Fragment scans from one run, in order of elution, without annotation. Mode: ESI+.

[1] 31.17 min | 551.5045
139.0112;77
151.1873;129
165.1739;78
239.1962;1000
265.2741;77
291.1317;46
295.0865;69
386.9568;45
420.9113;94
421.9975;65
432.7715;69
461.7820;88
477.8589;56
482.9217;223
491.9494;106
504.8035;187
506.5369;77
514.8675;68
521.3926;106
528.5919;167
532.8024;757
533.5389;155

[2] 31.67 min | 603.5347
149.1397;99
151.1915;61
165.1538;81
247.2764;417
265.2867;1000
313.3696;73
321.3890;269
339.3224;573
440.7863;243
472.8546;118
488.8615;265
502.8110;107
504.0657;107
521.0649;163
529.5314;215
534.9063;394
556.8533;202
558.8259;252
559.9917;87
576.5629;76
585.0292;190
594.1053;97

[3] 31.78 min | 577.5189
135.0484;108
137.0891;39
139.0754;37
149.0444;117
151.1344;80
163.0930;50
221.1695;99
239.1808;266
247.2637;307
265.1714;1000
281.0952;43
297.2280;36
312.7897;36
313.3044;327
321.2703;103
354.9464;88
503.5099;115
508.9572;47
517.9224;31
530.8857;38
532.6261;43
559.1195;39

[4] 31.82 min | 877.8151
443.3065;24
574.4937;27
575.5932;22
576.4545;10
577.5291;627
578.4518;1000
603.5986;372
604.5005;933
606.4002;29
790.0488;18
791.9501;18
809.6902;44
833.2728;10
860.4902;287

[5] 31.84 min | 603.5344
134.9125;48
149.0966;68
163.0329;96
173.1314;36
205.2610;52
247.2169;207
265.1802;1000
321.3194;99
339.2054;468
440.4774;80
491.9461;37
529.4922;145
530.4920;44
534.9167;63
547.5945;40
556.8160;46
559.7675;65
580.6227;97
582.7326;78
584.6962;145
585.6094;214
594.2256;45

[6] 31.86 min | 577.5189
135.0867;102
137.1469;60
149.1242;151
151.0803;85
153.1381;29
163.1606;58
165.1190;59
177.0763;46
179.2280;28
191.1044;42
221.1496;89
239.1367;212
247.1621;378
265.1652;1000
281.0569;31
297.2967;52
313.3169;346
321.2725;198
355.0289;36
503.3249;157
508.7860;69
530.9770;44

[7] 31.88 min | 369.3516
109.0123;236
135.1081;537
147.0698;567
149.0761;407
160.9921;626
175.1882;359
189.0506;454
203.1936;665
215.1740;523
217.2141;217
219.2505;205
229.1119;331
233.1467;700
243.1288;1000
247.2094;227
257.2381;434
259.1836;566
273.1723;480
281.0791;385
285.3080;210
287.1485;439
327.1333;567

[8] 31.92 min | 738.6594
439.3133;763
464.3114;13
465.3251;1000
467.4477;34
549.1388;14
577.3881;658
608.8205;35
655.6004;14
669.9053;18
670.8229;61
693.0429;17
721.4230;95

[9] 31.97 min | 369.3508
135.1246;750
147.0096;591
149.0947;332
161.0279;618
163.1323;241
175.0887;417
189.1538;609
201.1611;219
203.2282;427
215.1557;467
229.2015;358
233.1735;714
243.1125;1000
245.1786;214
247.1343;237
257.1995;546
259.2368;723
273.2476;417
281.0883;511
287.3045;552
327.1049;506
351.1446;292

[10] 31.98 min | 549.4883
135.0141;119
164.9573;63
190.9551;70
219.1566;165
237.1926;846
239.0737;236
255.2674;100
265.3221;284
275.1902;164
313.2609;1000
321.3512;127
335.7253;97
387.0038;256
403.0989;124
461.0785;123
475.5198;174
480.9647;322
485.9581;86
530.8022;298
531.5765;164
534.9614;79
537.5463;141

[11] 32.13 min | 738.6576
439.3479;701
440.4947;11
464.4744;15
465.3130;1000
467.3304;24
526.0463;10
577.4431;555
592.9483;14
594.9551;10
670.9138;29
707.0376;10
721.5148;82
726.5447;21

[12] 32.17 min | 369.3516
121.0115;244
135.0826;664
146.9906;629
149.1218;310
161.1655;735
163.1501;208
175.0713;320
189.0726;516
201.1158;251
203.2207;591
215.2295;445
217.1806;248
229.2325;332
233.2624;644
243.1236;1000
247.1790;230
257.1468;537
259.1745;586
273.1506;433
281.0690;404
287.2437;547
327.0346;371

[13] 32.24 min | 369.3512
135.0020;602
146.9761;809
149.0861;353
161.1790;746
175.0761;250
189.0630;488
203.2134;373
205.2277;246
215.1077;421
217.2306;246
219.1848;241
229.2543;305
233.1603;761
243.1842;1000
245.2430;255
247.2071;302
257.0792;512
259.1670;567
273.2582;332
281.1330;443
287.1557;532
327.0598;547

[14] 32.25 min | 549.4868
135.1012;429
137.1679;310
145.0909;39
174.9091;47
219.1687;283
221.0909;46
237.1776;1000
239.2066;333
313.2393;882
336.1319;77
344.1818;39
352.1037;171
466.9561;121
468.0058;143
480.9286;436
489.0322;353
502.6908;208
505.3994;85
528.5856;95
530.1818;41
530.9623;111
531.7713;170

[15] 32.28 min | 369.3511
109.0770;300
121.0547;163
134.9834;624
147.0565;622
149.1094;353
161.1301;798
175.1474;401
189.1322;446
203.1382;489
215.1946;330
217.1315;246
229.1976;244
233.2503;724
243.1267;1000
247.2318;218
257.0792;545
259.2084;594
273.1606;451
281.1293;446
287.1728;564
327.1516;577
328.0312;183

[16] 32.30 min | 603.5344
149.0475;76
151.0985;53
153.0434;25
173.0000;15
177.2096;144
237.2727;16
247.2327;272
265.2707;1000
291.1933;55
321.3445;231
339.4016;296
342.7273;13
366.9599;26
393.0909;19
442.1818;14
529.0909;14
529.6985;187
534.9664;151
535.7796;34
557.0430;27
584.8061;141
585.6108;131

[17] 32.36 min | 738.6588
439.4056;663
465.3203;1000
467.3314;92
549.3258;15
577.4190;688
605.5958;16
670.8099;27
692.7335;25
721.5447;120

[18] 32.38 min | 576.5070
135.0052;265
149.1773;157
175.2262;389
219.0898;277
245.1403;193
263.3318;645
266.2721;214
277.9557;157
312.3164;317
313.3094;759
314.3668;836
319.1929;427
320.2704;1000
339.2295;265
340.3289;383
373.0418;136
440.9574;312
508.0676;527
508.9480;144
533.7977;260
558.2312;344
558.9824;267

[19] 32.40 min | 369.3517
109.0499;272
135.0341;906
147.0380;750
149.1410;515
161.0468;937
163.2047;253
175.1142;339
189.1126;616
203.1932;826
215.1440;531
219.2621;370
229.2680;447
233.2058;687
243.0952;1000
245.1776;242
247.1838;243
257.1614;771
259.1358;623
273.2702;343
281.0428;583
287.3105;750
327.1018;437

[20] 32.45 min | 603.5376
149.0739;133
163.0459;57
165.0000;20
191.0447;37
247.2914;308
265.2392;1000
309.3636;19
321.3601;378
323.2646;72
339.2946;394
347.4115;36
441.0449;37
457.1818;20
521.5960;44
529.1910;98
529.7225;71
543.6922;49
556.7736;85
559.9260;107
574.7273;22
583.7769;72
586.1354;39

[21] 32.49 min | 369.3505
95.0571;323
108.9569;296
134.9944;588
147.0986;577
149.1414;386
161.0358;815
163.0883;279
175.1322;401
189.1627;378
203.1897;519
215.1989;385
229.1392;312
233.1378;701
243.1559;1000
257.1929;454
259.2164;587
273.2576;347
281.0042;406
287.2913;631
299.1591;205
313.2610;252
327.1409;486

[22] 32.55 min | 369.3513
134.9907;680
147.0229;527
148.9259;264
161.0663;735
175.0441;340
189.1897;418
201.1059;191
203.1413;501
215.1240;441
217.2390;258
219.2040;195
229.1751;219
233.1413;683
243.1101;1000
247.2784;192
257.2154;403
259.1719;454
273.2455;398
280.9719;422
285.2595;177
287.1714;454
327.1192;475

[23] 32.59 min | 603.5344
149.1671;78
151.1311;39
162.9929;43
195.0090;78
247.2611;167
265.2120;1000
321.3375;103
339.3542;267
341.2260;22
428.6913;27
453.9603;26
511.4050;27
529.4310;176
535.8744;68
547.6815;29
550.1322;42
557.6489;95
573.9573;21
584.7585;153
585.3651;175
586.1908;22
594.2831;65

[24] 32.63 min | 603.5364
163.1770;143
175.0909;26
193.0909;20
213.2211;40
237.1998;120
247.2384;336
263.3145;53
265.1460;1000
321.3564;306
339.2656;555
364.0909;18
452.0496;52
511.1818;20
529.6008;289
534.6385;66
535.7787;56
542.9497;56
559.7646;58
585.5887;156

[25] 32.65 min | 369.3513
135.1401;576
147.0782;443
149.1499;275
161.1096;502
175.1051;259
189.1545;392
203.1929;447
215.1867;219
217.2516;161
219.2198;216
229.1797;306
233.1334;679
243.1086;1000
247.2787;191
257.2565;440
259.2123;427
273.2529;281
281.0906;433
285.3471;202
287.2502;419
327.0790;382
350.9609;197

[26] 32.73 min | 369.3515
135.1004;523
147.0807;581
149.1180;308
161.0590;634
163.1815;238
175.0522;406
189.1009;556
203.1703;662
215.1272;461
217.2489;300
229.1740;246
233.1174;763
243.0951;1000
247.2108;245
257.2177;587
259.0993;636
273.3012;278
281.1121;351
287.2371;533
327.0117;447
328.0557;248
351.0891;285

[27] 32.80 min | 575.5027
133.0492;172
135.0370;147
145.1369;130
149.1848;283
161.1463;164
163.1596;318
175.1526;205
187.1884;111
219.2411;241
237.1268;582
238.9543;243
245.1853;349
263.1714;467
265.3194;374
273.2691;110
293.2631;181
313.3079;1000
319.2650;784
339.3436;694
501.4642;240
507.7119;188
529.8214;131

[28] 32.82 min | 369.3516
108.9629;227
121.0572;205
135.1017;546
146.9842;531
149.1449;306
161.1017;558
175.1791;258
189.1245;329
203.0825;535
205.0738;230
215.1803;324
229.1749;197
233.2246;679
243.1381;1000
247.1646;267
257.2609;534
259.1619;538
273.2947;433
280.9562;365
287.2420;574
326.9632;390
328.0667;324

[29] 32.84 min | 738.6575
438.7918;103
439.3345;741
440.5044;32
465.2916;1000
467.5736;78
525.1737;22
564.9490;18
577.5161;689
579.6768;18
721.3515;83

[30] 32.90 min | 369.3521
109.0616;230
134.9872;601
147.1110;608
149.1015;340
161.1426;590
175.1459;394
189.0323;431
201.1663;220
203.0824;550
215.1855;466
217.1882;246
219.1305;213
229.1638;302
233.2108;764
243.1457;1000
257.1609;519
259.1692;443
273.3002;374
280.9767;396
287.2505;527
327.1007;463
328.0754;239

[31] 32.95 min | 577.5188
135.0824;117
137.0976;45
149.1161;140
151.0831;91
153.0330;37
163.1219;81
165.1531;50
167.0534;25
221.1374;120
239.0177;455
247.1619;351
265.1924;1000
281.0902;70
295.2196;31
303.0984;46
313.3485;393
321.2715;92
354.9952;104
414.9869;27
489.1552;34
503.3510;199
559.5271;44

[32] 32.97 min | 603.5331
149.1503;72
160.9456;51
247.1756;237
265.2910;1000
301.2288;39
321.2616;412
323.3512;105
341.4127;64
397.8648;39
409.0501;63
442.4674;138
456.7246;75
467.0422;41
493.5830;54
511.6597;164
529.5621;240
534.8519;185
535.6863;167
556.9030;67
584.8953;66
585.5991;180
596.7119;105

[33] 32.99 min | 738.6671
228.9532;11
437.1971;21
439.4272;601
440.4518;20
441.5010;12
465.3350;1000
466.2304;13
467.2818;60
577.5586;626
643.2227;15
692.7338;20
721.4405;178

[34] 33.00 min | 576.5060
143.0478;161
145.0478;127
149.1003;397
163.1347;125
175.1407;157
186.9585;140
241.0553;138
246.2376;467
249.1845;196
263.2758;266
264.3179;125
298.2311;117
313.3232;428
314.2440;1000
319.1648;308
339.2791;391
340.3553;695
484.7685;185
508.0101;280
531.3185;126
531.8705;123
559.1948;315

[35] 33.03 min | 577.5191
135.1512;115
137.0284;47
149.0773;116
151.0503;80
163.0518;80
165.0806;58
179.1803;22
221.1478;170
237.2524;31
239.1059;335
247.2790;275
265.1669;1000
297.3683;31
303.3121;39
313.3056;348
321.2786;196
323.2411;20
355.1539;45
415.0726;40
488.9747;25
503.5217;141
559.5587;20

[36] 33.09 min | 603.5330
148.9876;87
163.1847;52
192.9555;41
237.2643;109
247.1730;450
265.2678;1000
303.2775;58
311.2288;61
329.3240;49
330.2252;56
339.2282;571
399.1423;37
483.5900;59
528.9435;109
529.5937;140
534.9164;94
547.5446;67
558.0810;71
569.0004;135
571.4009;38
585.2728;51
587.8572;51

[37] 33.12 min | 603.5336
153.0909;16
172.8133;63
191.0909;17
193.1365;29
247.2741;331
261.3234;28
265.1609;1000
337.0909;18
389.9986;47
457.0533;37
490.9095;51
529.2313;44
529.7323;148
534.7272;49
535.9590;66
543.5540;56
547.3216;26
556.8627;74
558.0123;58
583.4105;29
584.9180;78
585.8737;65

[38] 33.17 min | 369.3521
94.8786;254
109.1324;222
120.9556;222
135.1438;562
147.0675;628
149.1174;383
161.0378;834
175.0491;445
189.1713;722
203.1881;729
215.1017;502
229.2284;400
233.2330;771
243.2415;1000
247.3009;247
257.1519;652
259.2318;599
273.2368;350
281.0689;597
287.1398;608
327.1052;700
328.0349;313

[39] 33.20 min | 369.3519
95.0738;233
109.0502;289
134.9533;728
147.1216;679
148.9923;399
161.1488;659
175.1858;367
189.1880;498
203.0882;824
215.1115;538
217.2432;394
229.1626;431
233.2380;754
243.1099;1000
257.1370;708
259.0823;647
273.2097;362
281.0801;467
285.2422;242
287.1392;781
327.1363;768
328.0688;231

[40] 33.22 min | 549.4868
135.1168;350
163.1818;41
219.1986;405
221.2365;202
227.2727;45
237.2629;1000
257.1393;120
265.1715;643
313.2901;878
403.0000;45
457.3184;119
460.9091;43
464.0909;44
475.5455;53
480.6774;106
493.1380;140
502.7347;408
530.6910;508

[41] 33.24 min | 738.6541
201.0405;12
425.6916;13
439.3101;622
453.2318;11
464.5017;15
465.3350;1000
467.5058;42
549.5019;12
551.2283;12
575.5028;10
577.4565;685
703.5892;12
708.0539;14
721.5670;158

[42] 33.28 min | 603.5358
149.1828;57
163.1753;110
165.1544;164
245.1437;48
265.1425;1000
267.2266;46
303.3636;19
319.0401;50
329.3636;18
339.4165;267
341.3146;38
468.2727;26
480.0431;37
511.7273;17
520.5834;63
529.4674;69
535.6813;126
542.6760;56
543.8270;130
557.0012;117
585.3466;67
586.6364;25

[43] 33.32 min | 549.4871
137.0512;120
149.1803;133
151.1416;78
153.1818;28
177.1041;159
219.2716;102
237.2350;1000
245.0931;115
247.0000;31
265.2309;152
293.1359;66
297.0524;108
313.3330;673
336.0909;32
465.8903;153
468.2324;56
475.5595;233
480.8645;95
488.8135;127
502.6777;91
503.8068;135
530.9431;128

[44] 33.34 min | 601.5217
149.0437;76
177.1284;69
179.1362;73
185.1384;89
265.1324;96
319.3347;476
327.2379;382
328.1680;519
337.4158;92
356.3725;199
370.6920;96
439.4992;366
440.3523;1000
455.8589;89
509.4851;90
518.4939;93
532.8674;75
545.4980;73
554.5876;88
555.8087;197
582.6753;146
590.6364;59

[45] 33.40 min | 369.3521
94.9619;218
109.0741;251
134.9991;860
146.9843;493
149.0534;364
161.0225;876
163.0926;249
175.0255;338
189.1741;393
203.1826;580
215.1158;365
229.2469;344
233.1542;477
243.0923;1000
247.3067;283
257.1097;525
259.2768;549
273.2693;254
280.9685;546
287.2644;568
327.0860;499
328.0652;353

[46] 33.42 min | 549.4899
135.0865;272
150.9563;75
152.9497;85
237.1457;766
239.1630;454
247.1801;112
313.3165;1000
461.1320;68
475.3317;216
480.8044;215
488.9091;35
495.5064;92
502.6852;75
531.1346;386
538.1355;110

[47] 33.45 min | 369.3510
95.0637;315
135.0184;623
147.0072;753
148.9823;284
161.1421;828
175.1496;406
189.1648;594
203.1455;430
215.1182;358
217.2014;317
229.2853;369
233.2017;878
243.1154;1000
245.2365;282
257.2798;554
259.1768;598
273.3202;334
281.0058;456
287.2473;605
313.3500;398
327.0898;522
328.0313;436

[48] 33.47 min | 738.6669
439.4073;590
440.3832;45
464.3506;29
465.4564;1000
467.2837;21
576.7188;24
577.4420;598
604.4991;14
721.7166;50

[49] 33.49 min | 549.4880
137.0807;143
148.9573;135
163.0494;91
165.1350;115
179.2193;92
237.1925;1000
239.2233;370
247.2341;119
251.1266;112
265.3305;385
293.2007;218
313.3007;968
323.4018;95
341.7775;77
372.8589;93
460.8308;255
475.8217;126
480.9669;148
502.8547;113
518.3250;111
530.6935;193
531.5749;152

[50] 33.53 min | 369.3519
95.0542;293
135.0533;511
147.1140;594
149.1083;310
161.1595;686
163.1335;280
175.2100;347
179.1260;207
189.1477;486
203.0823;545
215.1956;331
217.2308;335
229.2163;286
233.1429;628
243.1494;1000
257.0890;667
259.2987;521
273.2873;376
281.0697;524
287.2813;641
327.0079;581
328.0403;337

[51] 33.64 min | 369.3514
95.0408;265
121.0531;281
135.0130;784
147.1083;864
149.1002;367
161.0477;832
175.1149;369
189.1632;527
203.1115;631
215.1848;453
217.0970;274
229.1411;381
233.1976;943
243.1883;917
257.2811;518
259.2169;730
273.3233;419
281.0461;457
285.3383;271
287.1941;1000
327.0230;443
328.0088;354

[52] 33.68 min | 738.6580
437.3734;21
439.3089;791
440.3935;34
464.4615;21
465.3253;1000
576.9328;62
577.5440;462
578.9557;10
605.9929;23
693.0496;11
721.3872;125

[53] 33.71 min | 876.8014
576.5583;13
577.4009;1000
602.4343;37
603.4315;610
841.8282;20
859.5803;181

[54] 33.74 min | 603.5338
149.0907;179
153.0462;36
163.1958;128
167.0989;91
207.2209;37
247.2848;472
265.1602;1000
301.3191;37
321.3675;325
323.3658;81
339.3690;756
442.2236;54
443.0513;52
511.5945;185
529.5693;95
534.7767;40
535.7740;52
542.6846;80
547.4133;53
556.6820;32
585.5234;193
586.1271;42

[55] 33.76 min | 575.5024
135.1361;537
149.1550;321
175.0802;202
207.1344;82
237.2270;408
239.1770;115
245.2662;324
247.2880;146
263.2479;452
265.1610;613
283.3105;62
301.0449;73
313.2688;1000
319.2628;820
321.2037;246
339.3153;881
401.3097;59
501.4129;402
507.5839;221
514.6835;64
528.8312;138
551.8399;158

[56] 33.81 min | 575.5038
137.1041;110
144.9925;160
147.1092;103
149.0059;212
161.0939;104
162.9308;111
175.1071;127
189.2245;117
219.1370;164
237.2350;596
245.2099;480
263.1946;915
265.2637;479
301.3564;115
311.2736;307
313.3393;848
319.2809;1000
335.2757;102
339.2963;500
501.3543;262
528.7012;214
557.0816;183

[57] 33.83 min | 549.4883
137.0847;221
145.0909;33
150.9977;155
163.1320;60
165.1300;69
211.0909;34
219.2001;279
237.2241;1000
239.1101;209
251.2226;112
265.3297;169
293.2766;91
313.2435;604
336.0469;74
385.9496;54
460.8182;33
493.4069;63
499.0000;32
502.7671;57
503.5868;74
513.9091;33
531.4612;167

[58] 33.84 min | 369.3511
135.0904;610
147.0188;711
149.1073;455
161.0473;792
163.0933;244
175.1364;375
189.1719;484
203.1337;644
215.0876;382
217.1201;255
219.2171;343
229.1852;387
233.2487;1000
243.2101;947
247.1342;365
257.2213;485
259.2400;660
273.2470;455
281.0470;547
287.3166;750
327.0739;372
328.0663;307

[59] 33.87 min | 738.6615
439.2950;586
465.3201;1000
467.3848;51
549.6394;15
577.4318;567
721.4991;88
729.2825;22

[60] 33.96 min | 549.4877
149.1387;49
151.1818;36
211.1394;57
237.2296;1000
239.0607;195
265.3126;152
285.2797;109
293.2253;121
313.3422;186
321.2315;109
375.9553;120
388.8615;65
400.8697;68
433.0435;75
461.0145;214
465.5455;46
467.9455;75
480.4905;202
481.7543;77
491.0596;58
530.8249;90
531.6756;61

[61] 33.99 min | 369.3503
135.1289;594
147.0085;721
149.1719;449
161.1155;777
175.1416;423
189.0547;538
201.1268;233
203.1555;510
215.1875;417
229.2695;279
233.2607;704
243.2469;1000
247.2284;268
257.1171;694
259.2465;558
273.2881;447
280.9976;421
287.1917;616
313.2012;254
327.1678;501
328.0188;357
351.0873;233

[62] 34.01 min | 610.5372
221.0595;77
267.0129;95
281.0180;101
311.2655;20
313.3803;76
337.2955;44
339.3167;17
354.9962;1000
356.0919;26
361.9153;11
371.0017;45
415.0931;24
440.4604;10
541.8214;13
564.8350;22
575.3856;113
576.7453;33
592.7567;24
593.4442;53

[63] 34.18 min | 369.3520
109.0370;330
135.1302;774
147.0724;735
149.1217;395
161.0283;1000
175.1521;384
189.0365;393
201.1587;296
203.1917;778
215.1199;470
217.2213;444
229.1739;264
233.2074;772
243.2092;924
257.2245;575
259.2461;542
273.2948;623
280.9767;760
287.2313;822
313.3117;277
327.0476;608
328.0531;510

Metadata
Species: Mus musculus
Acquired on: LTQ-FT Thermo Scientific
Preparation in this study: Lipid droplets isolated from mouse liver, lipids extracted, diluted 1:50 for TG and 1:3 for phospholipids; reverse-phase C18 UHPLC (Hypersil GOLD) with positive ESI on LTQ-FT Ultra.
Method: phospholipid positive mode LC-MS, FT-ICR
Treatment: fed normal chow diet
Material: hepatocyte lipid droplets
Genotype: wild type
Title: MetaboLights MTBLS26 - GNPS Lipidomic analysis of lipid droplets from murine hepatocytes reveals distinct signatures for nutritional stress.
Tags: murine
Repository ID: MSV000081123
